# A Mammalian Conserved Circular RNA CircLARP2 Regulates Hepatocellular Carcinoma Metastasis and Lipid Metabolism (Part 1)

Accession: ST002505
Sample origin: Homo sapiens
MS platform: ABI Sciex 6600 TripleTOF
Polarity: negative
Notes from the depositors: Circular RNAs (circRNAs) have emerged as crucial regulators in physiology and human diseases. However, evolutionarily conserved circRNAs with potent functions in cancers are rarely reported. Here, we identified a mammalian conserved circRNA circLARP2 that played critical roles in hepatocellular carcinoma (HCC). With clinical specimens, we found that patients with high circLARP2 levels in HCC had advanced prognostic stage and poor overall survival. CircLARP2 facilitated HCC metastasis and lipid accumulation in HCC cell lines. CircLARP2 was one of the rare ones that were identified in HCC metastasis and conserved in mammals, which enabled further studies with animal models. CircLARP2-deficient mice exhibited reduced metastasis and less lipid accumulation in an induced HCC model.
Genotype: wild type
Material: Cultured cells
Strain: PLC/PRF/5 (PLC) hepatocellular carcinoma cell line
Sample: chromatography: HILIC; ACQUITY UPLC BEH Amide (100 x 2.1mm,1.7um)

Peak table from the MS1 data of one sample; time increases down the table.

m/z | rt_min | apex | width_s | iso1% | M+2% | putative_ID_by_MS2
1370.785 | 7.35 | 1.9e6 | 7 | 75 | 35 |
855.507 | 7.35 | 1.6e6 | 7 | 51 | 15 |
881.522 | 7.52 | 3.6e6 | 11 | 57 | 17 |
761.548 | 7.61 | 2.2e6 | 8 | 48 | 12 | C39H77N2O7P [M+HCOO]-
1040.641 | 7.61 | 1.5e6 | 8 | 62 | 21 | C51H94NO20-
1354.789 | 7.63 | 2.0e7 | 8 | 75 | 33 |
1422.777 | 7.63 | 3.5e6 | 8 | 79 | 33 |
793.506 | 7.63 | 1.4e6 | 9 | - | - |
1355.291 | 7.63 | 1.2e6 | 6 | 58 | - |
409.313 | 7.72 | 5.4e6 | 8 | 29 | 5 |
869.522 | 7.72 | 1.3e6 | 8 | 55 | 12 | PI 37:5, C46H79O13P [M-H]-
1143.651 | 7.73 | 3.1e6 | 7 | 62 | 26 |
1219.697 | 7.73 | 1.6e6 | 5 | 63 | 24 |
819.522 | 7.75 | 9.6e6 | 17 | 50 | 16 |
1151.710 | 7.75 | 8.2e6 | 8 | 66 | 26 |
787.525 | 7.81 | 5.7e6 | 9 | 44 | 12 |
719.537 | 7.82 | 4.6e7 | 9 | 43 | 11 | SM 32:1;O2, C37H75N2O6P [M+HCOO]-
659.516 | 7.82 | 1.0e7 | 9 | 42 | 10 |
855.513 | 7.82 | 2.1e6 | 9 | 42 | - |
1066.657 | 7.82 | 1.7e6 | 9 | 57 | 21 | C53H96NO20-
822.533 | 7.86 | 6.8e6 | 8 | 49 | 17 | PC 36:6, C44H76NO8P [M+HCOO]-
881.522 | 7.88 | 4.3e6 | 7 | 56 | - | PI 38:6, C47H79O13P [M-H]-
745.506 | 7.88 | 2.5e6 | 15 | 55 | 18 |
878.589 | 7.91 | 1.5e6 | 6 | 48 | 18 | C45H84NO15-
722.501 | 7.93 | 2.7e7 | 7 | 41 | 11 | PC 28:0, C36H72NO8P [M+HCOO]-
662.479 | 7.93 | 3.5e6 | 7 | 39 | 9 | C35H69NO8P-
790.489 | 7.93 | 3.0e6 | 6 | 41 | 10 |
940.571 | 7.97 | 2.1e6 | 6 | 54 | 17 |
907.538 | 7.98 | 4.5e6 | 9 | 55 | 17 |
848.548 | 8.02 | 8.5e6 | 9 | 52 | 18 | PC 38:7, C46H78NO8P [M+HCOO]-
813.541 | 8.02 | 5.3e6 | 8 | 49 | 13 |
745.553 | 8.04 | 5.9e7 | 8 | 46 | 12 | SM 34:2;O2, C39H77N2O6P [M+HCOO]-
685.532 | 8.04 | 1.0e7 | 8 | 44 | 9 |
1446.108 | 8.04 | 1.3e6 | 6 | 85 | 39 |
806.502 | 8.07 | 3.3e6 | 9 | - | - | PS 38:6, C44H74NO10P [M-H]-
807.506 | 8.09 | 4.6e6 | 8 | 38 | 10 |
816.504 | 8.11 | 4.6e6 | 8 | 42 | 13 |
884.492 | 8.11 | 1.3e6 | 8 | 53 | 17 |
904.604 | 8.11 | 1.2e6 | 7 | 49 | 17 | C47H86NO15-
748.516 | 8.12 | 5.7e7 | 9 | 45 | 11 |
688.495 | 8.12 | 6.2e6 | 9 | 40 | 11 |
832.517 | 8.17 | 4.5e6 | 9 | - | - |
857.522 | 8.19 | 4.9e7 | 6 | 50 | 15 |
833.522 | 8.19 | 1.7e7 | 9 | 44 | 14 |
798.532 | 8.19 | 4.9e6 | 7 | 48 | 15 | PC 34:4, C42H76NO8P [M+HCOO]-
925.510 | 8.19 | 3.1e6 | 6 | 54 | 15 |
771.521 | 8.19 | 1.4e6 | 22 | - | - |
774.532 | 8.28 | 4.4e7 | 16 | 49 | 13 | PC 32:2, C40H76NO8P [M+HCOO]-
714.511 | 8.28 | 4.4e6 | 17 | 40 | 9 | C39H73NO8P-
772.520 | 8.28 | 1.4e6 | 15 | 45 | - |
883.538 | 8.30 | 9.8e7 | 10 | 52 | 17 |
732.485 | 8.30 | 5.4e6 | 16 | 46 | - | PS 32:1, C38H72NO10P [M-H]-
1613.070 | 8.30 | 1.3e6 | 9 | 106 | 44 |
951.525 | 8.31 | 4.8e6 | 10 | 54 | 15 | C48H81NaO15P-
721.553 | 8.33 | 2.3e6 | 7 | 41 | 10 | C38H78N2O8P-
760.495 | 8.35 | 9.1e6 | 7 | 49 | 12 |
825.552 | 8.35 | 3.1e6 | 10 | - | - |
909.554 | 8.37 | 1.6e6 | 8 | 59 | 16 | PI 40:6, C49H83O13P [M-H]-
716.537 | 8.37 | 1.6e6 | 6 | 48 | 12 |
782.501 | 8.39 | 1.6e6 | 10 | 51 | 15 | PS 36:4, C42H74NO10P [M-H]-
842.520 | 8.42 | 3.1e6 | 17 | 45 | 12 |
758.501 | 8.42 | 2.8e6 | 21 | 43 | - | PS 34:2, C40H74NO10P [M-H]-
660.464 | 8.45 | 2.0e6 | 7 | 33 | 7 |
808.516 | 8.47 | 1.9e6 | 12 | 51 | 18 | PS 38:5, C44H76NO10P [M-H]-
845.522 | 8.49 | 1.8e6 | 7 | 50 | 17 | PI 35:3, C44H79O13P [M-H]-
836.548 | 8.51 | 2.4e6 | 8 | 54 | 16 | PC 37:6, C45H78NO8P [M+HCOO]-
733.553 | 8.52 | 3.9e7 | 8 | 44 | 11 |
673.531 | 8.52 | 8.4e6 | 7 | 39 | 9 |
745.505 | 8.52 | 1.7e6 | 10 | 41 | 14 |
800.548 | 8.56 | 1.6e7 | 22 | 52 | 16 | PC 34:3, C42H78NO8P [M+HCOO]-
742.552 | 8.56 | 1.7e6 | 6 | 59 | 15 | C41H76NO10-
736.518 | 8.59 | 9.1e6 | 7 | 43 | 10 | PC 29:0, C37H74NO8P [M+HCOO]-
871.538 | 8.59 | 3.7e6 | 8 | 55 | 17 |
740.527 | 8.59 | 1.4e6 | 23 | 43 | - | C41H76NO8P [M-H]-
686.479 | 8.61 | 7.9e6 | 8 | 43 | 11 |
1271.752 | 8.61 | 6.2e6 | 8 | 71 | 30 | C61H111N2O25-
786.510 | 8.61 | 3.5e6 | 7 | 55 | 15 |
424.381 | 8.61 | 1.3e6 | 7 | 31 | - |
824.548 | 8.65 | 2.0e7 | 8 | 48 | 15 | PC 36:5, C44H78NO8P [M+HCOO]-
862.564 | 8.65 | 1.8e6 | 8 | 54 | 17 |
892.536 | 8.65 | 1.5e6 | 8 | 53 | 18 |
1225.747 | 8.66 | 1.9e6 | 10 | 59 | 32 |
859.537 | 8.68 | 1.2e7 | 8 | 48 | 14 |
1084.668 | 8.68 | 2.1e6 | 6 | 63 | 23 | C53H98NO21-
736.492 | 8.70 | 5.8e6 | 6 | 46 | 13 |
821.521 | 8.70 | 1.2e6 | 8 | 45 | 11 |
708.521 | 8.72 | 2.2e6 | 7 | 38 | 11 |
850.564 | 8.75 | 7.3e6 | 10 | 52 | 25 | PC 38:6, C46H80NO8P [M+HCOO]-
762.533 | 8.77 | 2.7e7 | 9 | 39 | 11 |
702.511 | 8.77 | 2.8e6 | 9 | 35 | 11 | C38H73NO8P-
830.521 | 8.77 | 2.2e6 | 10 | 32 | - |
718.485 | 8.77 | 1.3e6 | 7 | 46 | - | C41H69NO7P-
763.565 | 8.79 | 6.7e6 | 7 | 46 | 12 |
909.554 | 8.79 | 1.7e6 | 9 | 53 | 16 | PI 40:6, C49H83O13P [M-H]-
703.543 | 8.79 | 1.4e6 | 7 | 44 | 11 |
871.537 | 8.80 | 9.0e6 | 7 | 49 | 17 |
847.538 | 8.80 | 3.4e6 | 9 | 50 | 15 | PI 35:2, C44H81O13P [M-H]-
885.553 | 8.82 | 8.3e6 | 15 | 55 | 17 |
812.549 | 8.84 | 2.1e6 | 7 | 49 | 13 |
1109.700 | 8.86 | 4.0e6 | 7 | 65 | 25 | C55H101N2O20-
897.553 | 8.87 | 2.7e6 | 9 | 60 | 17 |
1063.694 | 8.87 | 2.3e6 | 9 | 62 | 26 |
1382.821 | 8.87 | 1.9e6 | 6 | 72 | 35 |
734.536 | 8.87 | 1.5e6 | 10 | 45 | - |
712.495 | 8.89 | 4.8e6 | 8 | 43 | - | PE 34:3, C39H72NO8P [M-H]-
788.548 | 8.91 | 1.8e7 | 13 | 48 | - | PC 33:2, C41H78NO8P [M+HCOO]-
826.564 | 8.91 | 6.2e6 | 17 | 50 | 15 |
747.522 | 8.91 | 2.6e6 | 14 | - | - |
869.559 | 8.91 | 2.1e6 | 8 | 51 | - | C47H82O12P-
746.501 | 8.91 | 1.9e6 | 10 | - | - |
728.526 | 8.91 | 1.6e6 | 13 | 42 | 12 | C40H75NO8P-
922.614 | 8.93 | 2.0e6 | 7 | 60 | 21 |
876.613 | 8.93 | 1.4e6 | 6 | 46 | 12 |
1068.672 | 8.96 | 4.3e7 | 6 | 58 | 21 | C53H98NO20-
736.495 | 8.96 | 1.2e7 | 7 | 44 | 12 |
1022.667 | 8.96 | 8.4e6 | 7 | 57 | 20 |
1136.660 | 8.96 | 4.0e6 | 8 | 63 | 22 |
1058.644 | 8.96 | 1.2e6 | 8 | 55 | 47 |
838.564 | 8.98 | 1.6e6 | 12 | 55 | 19 | PC 37:5, C45H80NO8P [M+HCOO]-
1179.742 | 8.99 | 1.3e6 | 7 | 63 | 25 |
775.539 | 9.03 | 4.8e6 | 8 | - | - |
730.551 | 9.03 | 2.1e6 | 7 | 52 | 14 | C40H76NO10-
859.537 | 9.06 | 1.7e7 | 7 | 49 | 15 |
762.509 | 9.06 | 1.1e7 | 13 | 47 | 16 | PE 38:6, C43H74NO8P [M-H]-
909.553 | 9.08 | 1.5e7 | 6 | 54 | 19 |
918.551 | 9.08 | 3.0e6 | 5 | 57 | 14 |
850.563 | 9.10 | 8.8e7 | 7 | 52 | 16 | PC 38:6, C46H80NO8P [M+HCOO]-
790.543 | 9.10 | 6.4e6 | 6 | 50 | 14 | C45H77NO8P-
1656.129 | 9.10 | 1.4e6 | 4 | 112 | 49 |
1553.133 | 9.13 | 5.1e6 | 5 | 92 | 48 |
808.553 | 9.13 | 4.1e6 | 9 | 47 | - |
815.557 | 9.15 | 4.8e6 | 11 | - | - |
1518.127 | 9.15 | 1.3e6 | 9 | 79 | 47 |
773.537 | 9.16 | 2.6e7 | 8 | - | - | C42H79O10P [M-H]-
1450.138 | 9.16 | 1.9e7 | 8 | 94 | 45 |
1450.639 | 9.16 | 1.2e6 | 6 | 78 | - |
747.569 | 9.20 | 2.9e8 | 9 | 46 | 12 |
687.547 | 9.20 | 5.5e7 | 9 | 43 | 10 |
847.537 | 9.20 | 2.1e6 | 7 | 47 | - | PI 35:2, C44H81O13P [M-H]-
885.553 | 9.21 | 4.7e7 | 8 | 53 | 16 | PI 38:4, C47H83O13P [M-H]-
816.560 | 9.21 | 3.5e6 | 12 | 34 | 9 |
732.500 | 9.21 | 1.5e6 | 7 | 50 | - |
1579.150 | 9.21 | 1.5e6 | 9 | 104 | 55 |
876.580 | 9.23 | 2.1e7 | 9 | 52 | 18 | PC 40:7, C48H82NO8P [M+HCOO]-
700.496 | 9.23 | 8.3e6 | 5 | 45 | 11 | PE 33:2, C38H72NO8P [M-H]-
1453.098 | 9.23 | 6.6e6 | 6 | 85 | 42 |
738.511 | 9.23 | 5.9e6 | 7 | 45 | - | PE 36:4, C41H74NO8P [M-H]-
770.516 | 9.23 | 1.4e6 | 8 | 49 | - | C45H74NO7P [M-H]-
750.532 | 9.24 | 7.4e7 | 8 | 44 | 12 | PC 30:0, C38H76NO8P [M+HCOO]-
906.620 | 9.24 | 2.1e7 | 6 | 57 | 17 | C47H88NO15-
860.614 | 9.24 | 9.2e6 | 6 | 56 | 16 |
690.511 | 9.24 | 8.7e6 | 8 | 41 | 9 |
873.553 | 9.24 | 8.3e6 | 6 | 50 | 16 | PI 37:3, C46H83O13P [M-H]-
799.553 | 9.24 | 5.0e6 | 7 | - | - | PG 38:3, C44H81O10P [M-H]-
720.499 | 9.24 | 2.2e6 | 5 | 43 | - | C41H72NO7P [M-H]-
1609.190 | 9.24 | 1.7e6 | 6 | 86 | 49 |
744.500 | 9.24 | 1.6e6 | 7 | 52 | - | C43H72NO7P [M-H]-
1457.066 | 9.24 | 1.4e6 | 5 | 47 | - |
835.537 | 9.26 | 6.7e7 | 6 | 41 | 11 |
834.532 | 9.26 | 4.1e7 | 7 | - | - |
818.521 | 9.28 | 1.8e6 | 7 | 53 | 18 |
820.574 | 9.29 | 1.3e6 | 7 | 55 | - |
1567.084 | 9.31 | 1.4e6 | 5 | 83 | 27 |
1482.077 | 9.31 | 1.4e6 | 6 | 93 | 49 |
1479.117 | 9.31 | 1.3e6 | 7 | 97 | 48 |
844.536 | 9.33 | 2.7e6 | 11 | 50 | 13 |
814.564 | 9.33 | 1.4e6 | 20 | - | - | PC 35:3, C43H80NO8P [M+HCOO]-
861.553 | 9.34 | 2.8e7 | 12 | 50 | 15 | PI 36:2, C45H83O13P [M-H]-
810.569 | 9.34 | 2.7e6 | 7 | 44 | 14 |
760.560 | 9.34 | 1.4e6 | 8 | 47 | - |
776.962 | 9.36 | 1.5e6 | 8 | 44 | - |
776.548 | 9.38 | 4.2e8 | 10 | 46 | 12 |
885.553 | 9.38 | 1.3e8 | 8 | 52 | 17 |
716.526 | 9.38 | 3.8e7 | 10 | 44 | 11 |
1508.096 | 9.38 | 1.5e7 | 7 | 93 | 42 |
1617.100 | 9.38 | 5.8e6 | 7 | 106 | 59 |
773.585 | 9.38 | 4.9e6 | 8 | 46 | 13 | SM 36:2;O2, C41H81N2O6P [M+HCOO]-
732.500 | 9.38 | 1.6e6 | 9 | 63 | 26 |
1593.101 | 9.38 | 1.4e6 | 8 | 92 | 46 |
776.153 | 9.41 | 1.8e6 | 10 | - | - |
911.569 | 9.42 | 4.9e6 | 8 | 50 | 21 | PI 40:5, C49H85O13P [M-H]-
1558.111 | 9.44 | 2.6e6 | 6 | 92 | - |
554.481 | 9.44 | 2.4e6 | 7 | 45 | - | C33H64NO5-
899.570 | 9.44 | 1.2e6 | 7 | 59 | - | PI 39:4, C48H85O13P [M-H]-
826.564 | 9.45 | 5.1e7 | 7 | 50 | 15 |
762.511 | 9.45 | 4.5e7 | 7 | 49 | 14 | PE 38:6, C43H74NO8P [M-H]-
766.544 | 9.45 | 3.5e6 | 7 | 45 | 15 | C43H77NO8P-
1494.061 | 9.45 | 2.0e6 | 7 | 75 | 41 |
1520.077 | 9.47 | 2.1e6 | 10 | - | - |
802.564 | 9.49 | 2.2e8 | 17 | 48 | 13 | PC 34:2, C42H80NO8P [M+HCOO]-
760.517 | 9.49 | 2.5e7 | 11 | 44 | - | PS 34:1, C40H76NO10P [M-H]-
1534.112 | 9.49 | 6.2e6 | 11 | 85 | 45 |
1560.126 | 9.49 | 4.2e6 | 9 | 97 | 47 |
1584.127 | 9.49 | 2.2e6 | 8 | 79 | 42 |
742.542 | 9.50 | 1.7e7 | 17 | 48 | 10 |
1521.079 | 9.52 | 1.7e6 | 10 | 54 | - |
1546.092 | 9.52 | 1.7e6 | 9 | 91 | 48 |
1610.144 | 9.52 | 1.3e6 | 9 | 89 | 58 |
852.579 | 9.53 | 3.1e7 | 9 | 52 | 16 | PC 38:5, C46H82NO8P [M+HCOO]-
792.561 | 9.53 | 1.6e6 | 9 | 60 | 23 |
788.527 | 9.55 | 5.2e7 | 8 | 52 | 15 | PE 40:7, C45H76NO8P [M-H]-
720.500 | 9.55 | 2.4e7 | 7 | 44 | 11 | C41H71NO7P-
747.521 | 9.55 | 1.2e7 | 10 | 46 | 13 | PG 34:1, C40H77O10P [M-H]-
786.532 | 9.58 | 8.0e6 | 19 | 50 | - | PS 36:2, C42H78NO10P [M-H]-
878.595 | 9.58 | 5.2e6 | 9 | 60 | 19 | PC 40:6, C48H84NO8P [M+HCOO]-
662.480 | 9.58 | 1.6e6 | 7 | 39 | - | PE 30:0, C35H70NO8P [M-H]-
810.532 | 9.60 | 2.5e6 | 9 | 49 | - |
834.569 | 9.61 | 5.3e7 | 8 | 51 | 11 |
764.549 | 9.61 | 9.3e6 | 8 | 48 | - | PC 31:0, C39H78NO8P [M+HCOO]-
746.516 | 9.61 | 7.3e6 | 9 | - | - |
580.497 | 9.61 | 5.1e6 | 6 | 34 | 9 | C35H66NO5-
774.546 | 9.61 | 3.7e6 | 7 | 61 | - | C45H77NO7P-
836.544 | 9.63 | 4.0e6 | 11 | 66 | 25 |
1592.134 | 9.63 | 2.1e6 | 7 | 85 | 48 |
870.551 | 9.63 | 1.9e6 | 18 | 56 | 14 |
773.537 | 9.63 | 1.4e6 | 11 | - | - |
1507.151 | 9.64 | 1.5e6 | 7 | 89 | 44 |
749.584 | 9.66 | 3.9e7 | 8 | 47 | 13 | SM 34:0;O2, C39H81N2O6P [M+HCOO]-
689.563 | 9.66 | 7.3e6 | 8 | 41 | 12 |
873.553 | 9.66 | 6.9e6 | 8 | 55 | 14 | PI 37:3, C46H83O13P [M-H]-
744.567 | 9.67 | 2.9e7 | 7 | 46 | 13 | C41H78NO10-
698.560 | 9.67 | 8.2e6 | 7 | 45 | 12 |
860.584 | 9.69 | 2.1e7 | 8 | 48 | - |
908.636 | 9.69 | 1.7e6 | 6 | 59 | 20 |
800.564 | 9.71 | 1.3e6 | 9 | 53 | - | C47H79NO7P-
688.495 | 9.73 | 5.7e7 | 8 | 42 | 10 |
864.579 | 9.73 | 1.7e6 | 7 | 55 | - |
708.500 | 9.73 | 1.4e6 | 8 | 45 | - | C40H72NO7P [M-H]-
828.579 | 9.74 | 6.0e7 | 9 | 52 | 14 |
768.558 | 9.74 | 4.2e6 | 9 | 53 | 13 | C43H80NO8P [M-H]-
814.566 | 9.74 | 1.6e6 | 8 | 51 | - | PC 35:3, C43H80NO8P [M+HCOO]-
861.552 | 9.76 | 1.2e7 | 7 | 50 | 16 | C45H83O13P [M-H]-
899.569 | 9.76 | 1.2e6 | 9 | 51 | 22 |
738.511 | 9.78 | 6.6e7 | 7 | 45 | 12 |
806.499 | 9.78 | 1.3e6 | 7 | 43 | 20 | C42H74NNaO10P-
734.538 | 9.81 | 2.1e7 | 8 | 45 | - | C39H77NO9P-
674.516 | 9.81 | 2.7e6 | 7 | 40 | 13 | C37H73NO7P-
836.584 | 9.82 | 2.6e7 | 7 | 55 | 15 |
761.585 | 9.82 | 7.3e6 | 6 | 43 | 13 | SM 35:1;O2, C40H81N2O6P [M+HCOO]-
701.563 | 9.82 | 1.3e6 | 6 | 35 | 12 |
714.511 | 9.84 | 7.1e7 | 8 | 44 | 12 |
887.569 | 9.84 | 1.8e7 | 11 | 53 | 16 | PI 38:3, C47H85O13P [M-H]-
911.569 | 9.84 | 3.6e6 | 6 | 51 | - | PI 40:5, C49H85O13P [M-H]-
704.526 | 9.84 | 1.7e6 | 7 | 42 | 11 | C38H76NO8P [M-H]-
782.498 | 9.84 | 1.4e6 | 8 | 51 | 14 |
840.581 | 9.84 | 1.4e6 | 9 | 55 | 20 | PC 37:4, C45H82NO8P [M+HCOO]-
849.553 | 9.84 | 1.4e6 | 8 | - | - | PI 35:1, C44H83O13P [M-H]-
878.596 | 9.86 | 4.0e6 | 9 | 56 | 21 | PC 40:6, C48H84NO8P [M+HCOO]-
764.525 | 9.88 | 6.6e7 | 8 | 49 | 13 |
862.600 | 9.88 | 1.6e7 | 7 | 55 | 17 | C48H84NO7P [M+HCOO]-
1175.781 | 9.88 | 2.6e6 | 7 | 89 | 34 |
832.513 | 9.88 | 1.2e6 | 7 | 56 | - |
852.579 | 9.89 | 5.4e6 | 9 | 52 | - | PC 38:5, C46H82NO8P [M+HCOO]-
760.553 | 9.92 | 3.5e7 | 9 | 48 | - |
904.612 | 9.92 | 1.4e6 | 8 | 51 | 22 | PC 42:7, C50H86NO8P [M+HCOO]-
810.569 | 9.94 | 3.2e7 | 8 | 49 | 16 |
700.532 | 9.94 | 4.1e6 | 8 | 39 | 12 | C39H75NO7P-
750.550 | 9.94 | 2.5e6 | 7 | 49 | 9 |
899.568 | 9.94 | 2.0e6 | 8 | 51 | - | PI 39:4, C48H85O13P [M-H]-
790.564 | 9.97 | 1.0e8 | 9 | 47 | 13 |
736.553 | 9.97 | 9.5e6 | 8 | 45 | 12 |
730.543 | 9.97 | 9.2e6 | 9 | 43 | 12 |
814.504 | 9.97 | 2.6e6 | 10 | 50 | - |
1512.085 | 9.97 | 1.3e6 | 6 | 89 | 56 |
676.531 | 9.97 | 1.3e6 | 8 | 31 | - | C37H75NO7P-
1536.129 | 9.97 | 1.2e6 | 7 | 84 | - |
746.516 | 9.99 | 2.8e8 | 8 | 48 | 13 |
1492.080 | 9.99 | 5.4e6 | 6 | 84 | - |
848.584 | 9.99 | 1.5e6 | 8 | - | - |
1462.065 | 9.99 | 1.3e6 | 9 | 90 | - |
1494.033 | 10.01 | 5.0e6 | 6 | 102 | 56 |
836.585 | 10.02 | 2.1e7 | 10 | 54 | - |
1520.053 | 10.04 | 1.8e6 | 7 | 95 | 58 |
1518.098 | 10.04 | 1.6e6 | 8 | 105 | - |
776.525 | 10.05 | 4.3e6 | 7 | 48 | 14 |
840.579 | 10.05 | 1.3e6 | 7 | - | - |
772.532 | 10.07 | 7.9e7 | 9 | 51 | 17 | C45H75NO7P-
568.497 | 10.07 | 4.3e6 | 7 | 37 | 7 | C34H66NO5-
696.500 | 10.07 | 1.7e6 | 7 | 47 | 14 |
816.579 | 10.09 | 5.0e7 | 9 | 51 | 15 | PC 35:2, C43H82NO8P [M+HCOO]-
740.527 | 10.09 | 2.9e7 | 9 | 46 | 13 |
854.595 | 10.09 | 7.1e6 | 28 | 59 | 18 | PC 38:4, C46H84NO8P [M+HCOO]-
756.558 | 10.09 | 3.6e6 | 9 | 44 | 12 | C42H79NO8P-
812.547 | 10.09 | 3.0e6 | 11 | 56 | 18 |
840.519 | 10.09 | 1.5e6 | 9 | 49 | 28 | C46H76NNaO9P-
746.581 | 10.12 | 1.6e6 | 5 | 45 | - |
762.569 | 10.13 | 5.3e7 | 9 | 45 | 11 |
702.547 | 10.13 | 5.5e6 | 9 | 42 | 10 | C39H77NO7P-
901.586 | 10.15 | 1.5e6 | 9 | 51 | 25 | PI 39:3, C48H87O13P [M-H]-
812.585 | 10.16 | 2.3e7 | 9 | 50 | 13 | C44H82NO7P [M+HCOO]-
752.527 | 10.16 | 1.7e6 | 9 | 45 | - | C42H76NO8P [M-H]-
776.549 | 10.16 | 1.6e6 | 15 | - | - |
764.527 | 10.18 | 2.1e7 | 9 | 46 | - |
788.584 | 10.18 | 1.6e7 | 18 | 44 | - |
786.569 | 10.18 | 1.4e7 | 9 | 50 | - | C42H80NO7P [M+HCOO]-
913.585 | 10.18 | 4.8e6 | 8 | 59 | 17 | PI 40:4, C49H87O13P [M-H]-
752.564 | 10.18 | 1.7e6 | 10 | 55 | - |
728.562 | 10.18 | 1.3e6 | 18 | - | - | C41H80NO7P [M-H]-
726.548 | 10.18 | 1.3e6 | 10 | 53 | - | C41H77NO7P-
1096.705 | 10.20 | 2.4e6 | 7 | 53 | 24 | C55H102NO20-
848.585 | 10.20 | 2.1e6 | 8 | 56 | - |
887.569 | 10.22 | 7.9e7 | 7 | 53 | 16 | PI 38:3, C47H85O13P [M-H]-
838.600 | 10.22 | 2.0e7 | 8 | 53 | 15 | C46H84NO7P [M+HCOO]-
646.484 | 10.22 | 1.8e6 | 7 | 46 | 12 | C35H69NO7P-
955.557 | 10.23 | 1.9e6 | 7 | 56 | 20 | C48H85NaO15P-
864.616 | 10.27 | 3.9e6 | 8 | 53 | 14 | C48H86NO7P [M+HCOO]-
842.595 | 10.28 | 2.8e6 | 17 | 56 | 20 |
878.595 | 10.30 | 2.1e7 | 7 | 52 | - |
875.569 | 10.30 | 7.9e6 | 7 | 51 | 16 | PI 37:2, C46H85O13P [M-H]-
702.511 | 10.32 | 1.5e7 | 7 | 41 | 11 |
828.580 | 10.32 | 1.4e7 | 8 | 48 | 14 |
904.612 | 10.32 | 3.8e6 | 7 | 59 | - |
790.544 | 10.32 | 2.1e6 | 8 | 53 | 20 | C45H78NO8P [M-H]-
768.554 | 10.32 | 1.2e6 | 10 | 41 | - |
672.500 | 10.33 | 3.3e7 | 9 | 44 | 10 |
1396.022 | 10.33 | 1.5e6 | 5 | 89 | 34 |
722.516 | 10.34 | 1.7e8 | 8 | 45 | 12 | C41H73NO7P-
1446.037 | 10.34 | 3.6e6 | 6 | 79 | 40 | C82H147N2O14P2-
790.503 | 10.34 | 2.7e6 | 8 | 51 | 14 |
862.600 | 10.34 | 2.0e6 | 11 | - | - | C48H84NO7P [M+HCOO]-
824.584 | 10.34 | 1.3e6 | 9 | 59 | - | C45H82NO7P [M+HCOO]-
766.542 | 10.38 | 5.2e6 | 10 | 54 | - |
1472.052 | 10.38 | 2.6e6 | 6 | 78 | 42 |
748.531 | 10.39 | 1.0e8 | 7 | 48 | 13 | C43H75NO7P-
760.529 | 10.39 | 8.2e6 | 8 | 53 | 11 | C44H76NO7P [M-H]-
880.608 | 10.39 | 6.0e6 | 13 | 54 | 16 | PC 40:5, C48H86NO8P [M+HCOO]-
752.526 | 10.39 | 5.2e6 | 7 | 44 | 11 | PE 37:4, C42H76NO8P [M-H]-
836.584 | 10.39 | 3.7e6 | 9 | 52 | - | C47H83NO9P-
1456.080 | 10.39 | 1.4e6 | 5 | 87 | 56 |
816.519 | 10.39 | 1.4e6 | 8 | 54 | - |
850.600 | 10.39 | 1.3e6 | 8 | 47 | - |
698.516 | 10.41 | 1.3e7 | 8 | 47 | 12 | C39H73NO7P-
814.599 | 10.41 | 4.0e6 | 8 | 45 | - |
728.527 | 10.43 | 1.4e7 | 8 | 48 | 12 |
863.568 | 10.43 | 1.3e7 | 8 | 56 | 16 | PI 36:1, C45H85O13P [M-H]-
1482.095 | 10.43 | 2.2e6 | 6 | 92 | 39 |
778.564 | 10.44 | 9.4e7 | 7 | 46 | 12 |
775.600 | 10.44 | 3.1e7 | 6 | 46 | 12 | SM 36:1;O2, C41H83N2O6P [M+HCOO]-
774.545 | 10.44 | 9.3e6 | 7 | 44 | - |
718.542 | 10.44 | 9.1e6 | 7 | 46 | 10 | C39H77NO8P-
715.579 | 10.44 | 5.2e6 | 6 | 39 | 10 | C40H81N2O6P [M-H]-
901.584 | 10.46 | 2.6e6 | 7 | 57 | 19 | PI 39:3, C48H87O13P [M-H]-
1508.112 | 10.46 | 2.3e6 | 6 | 89 | 41 |
934.652 | 10.46 | 1.7e6 | 8 | 60 | - |
1538.142 | 10.48 | 4.2e6 | 6 | 91 | 45 |
906.627 | 10.48 | 2.5e6 | 7 | 60 | - | PC 42:6, C50H88NO8P [M+HCOO]-
1535.177 | 10.48 | 1.6e6 | 5 | 93 | 40 |
774.571 | 10.51 | 2.3e6 | 6 | - | - |
872.568 | 10.53 | 3.1e6 | 13 | 55 | 15 |
804.580 | 10.54 | 1.0e9 | 8 | 49 | 13 |
744.558 | 10.54 | 8.0e7 | 8 | 46 | 12 |
1564.159 | 10.54 | 6.8e7 | 7 | 93 | 47 |
804.145 | 10.54 | 3.8e6 | 8 | 41 | 12 |
806.000 | 10.56 | 1.9e6 | 8 | 24 | - |
804.187 | 10.59 | 1.5e6 | 10 | - | - |
750.571 | 10.59 | 1.3e6 | 9 | - | - |
1590.175 | 10.61 | 2.1e7 | 8 | 100 | 54 |
760.532 | 10.61 | 6.9e6 | 8 | 53 | - | C44H76NO7P [M-H]-
1548.131 | 10.61 | 1.7e6 | 7 | 97 | - |
1550.124 | 10.62 | 3.8e6 | 7 | 91 | 47 |
770.574 | 10.64 | 2.7e7 | 9 | 49 | 13 |
854.595 | 10.64 | 9.0e6 | 8 | 54 | - | PC 38:4, C46H84NO8P [M+HCOO]-
830.595 | 10.65 | 3.6e8 | 9 | 51 | 15 | PC 36:2, C44H84NO8P [M+HCOO]-
790.543 | 10.65 | 7.9e7 | 8 | 50 | 15 | C45H78NO8P [M-H]-
788.548 | 10.65 | 2.8e7 | 12 | 46 | - |
1576.139 | 10.65 | 4.4e6 | 7 | 85 | 56 |
816.559 | 10.65 | 3.2e6 | 8 | 43 | 17 | PE 42:7, C47H80NO8P [M-H]-
831.033 | 10.65 | 1.6e6 | 9 | 50 | - |
1616.190 | 10.67 | 9.4e6 | 8 | 110 | 56 |
880.612 | 10.67 | 5.7e6 | 8 | 50 | 19 |
740.526 | 10.67 | 4.4e6 | 8 | 45 | - |
710.516 | 10.67 | 1.7e6 | 7 | 36 | - |
1574.144 | 10.67 | 1.3e6 | 8 | 103 | - |
814.600 | 10.68 | 2.6e6 | 15 | 48 | - |
776.585 | 10.70 | 6.3e6 | 10 | 50 | 12 |
863.567 | 10.70 | 1.5e6 | 6 | 73 | - |
915.601 | 10.70 | 1.2e6 | 16 | 55 | - | PI 40:3, C49H89O13P [M-H]-
582.513 | 10.72 | 5.5e7 | 7 | 42 | 9 | C35H68NO5-
536.507 | 10.72 | 9.7e6 | 7 | 35 | 8 |
898.584 | 10.72 | 2.5e6 | 13 | 54 | - |
1368.109 | 10.72 | 1.5e6 | 6 | 85 | 42 |
774.547 | 10.75 | 9.7e6 | 9 | 69 | 22 |
736.532 | 10.75 | 6.4e6 | 8 | 45 | 13 |
766.542 | 10.76 | 9.4e6 | 8 | 46 | 13 |
762.543 | 10.76 | 2.4e6 | 8 | 53 | 13 |
802.604 | 10.76 | 2.4e6 | 9 | 58 | - |
748.532 | 10.78 | 2.6e7 | 8 | 47 | - | C43H75NO7P-
862.600 | 10.79 | 1.6e7 | 8 | 55 | - | C48H84NO7P [M+HCOO]-
690.511 | 10.79 | 5.5e6 | 7 | 43 | 11 | PE 32:0, C37H74NO8P [M-H]-
800.561 | 10.79 | 1.9e6 | 7 | 46 | - |
732.558 | 10.79 | 1.3e6 | 10 | 44 | 17 |
792.581 | 10.81 | 1.5e7 | 9 | 47 | 13 | PC 33:0, C41H82NO8P [M+HCOO]-
889.585 | 10.83 | 2.3e7 | 6 | 51 | 16 |
856.611 | 10.83 | 1.4e7 | 9 | 50 | 15 | PC 38:3, C46H86NO8P [M+HCOO]-
812.584 | 10.83 | 5.7e6 | 7 | 47 | - | C44H82NO7P [M+HCOO]-
814.563 | 10.83 | 1.6e6 | 19 | - | - | C44H81NO10P-
839.603 | 10.84 | 1.4e6 | 22 | - | - |
724.532 | 10.86 | 1.2e7 | 8 | 44 | 12 |
840.615 | 10.86 | 2.8e6 | 13 | 55 | 10 |
754.542 | 10.86 | 1.3e6 | 11 | 47 | - | PE 37:3, C42H78NO8P [M-H]-
